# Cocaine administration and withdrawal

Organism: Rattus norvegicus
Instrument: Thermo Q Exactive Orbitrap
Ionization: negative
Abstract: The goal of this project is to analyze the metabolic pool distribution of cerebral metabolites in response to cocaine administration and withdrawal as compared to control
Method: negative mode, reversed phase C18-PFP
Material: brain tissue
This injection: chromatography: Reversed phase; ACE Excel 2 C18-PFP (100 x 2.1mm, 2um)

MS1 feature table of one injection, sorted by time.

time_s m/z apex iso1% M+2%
90 506.1 7.9e3 25 -
90 394.1 7.8e3 - -
90 389.2 6.5e3 43 26
90 497.0 6.3e3 - -
90 243.1 3.3e4 28 7
90 494.9 1.7e4 - -
90 236.1 1.6e4 - -
91 221.2 2.8e4 - -
91 440.2 1.8e4 21 -
91 687.0 1.1e4 52 23
91 465.2 1.1e4 39 -
91 540.9 1.1e4 - -
91 794.0 5.7e3 - -
91 887.0 5.5e3 - -
91 219.1 1.3e4 - -
91 167.1 1.2e4 - -
91 256.2 8.9e3 - -
91 289.2 8.5e3 - -
92 324.1 2.5e4 22 11
92 419.2 2.4e4 - -
92 530.9 9.9e3 40 -
92 475.1 7.8e3 - -
92 301.1 7.5e3 - -
92 720.0 6.6e3 - -
92 622.0 2.5e4 32 14
92 302.1 1.1e4 - -
92 700.2 6.1e3 59 -
92 206.0 3.4e4 - -
92 274.1 1.2e4 - -
92 259.2 7.4e3 - -
92 229.1 7.0e3 - -
93 257.2 2.1e4 - -
93 476.2 2.0e4 27 -
93 228.1 1.9e4 - -
93 612.2 1.8e4 31 -
93 755.8 1.2e4 - -
93 680.2 9.8e3 - -
93 452.2 9.4e3 - -
93 634.0 7.9e3 64 -
93 627.1 7.8e3 30 -
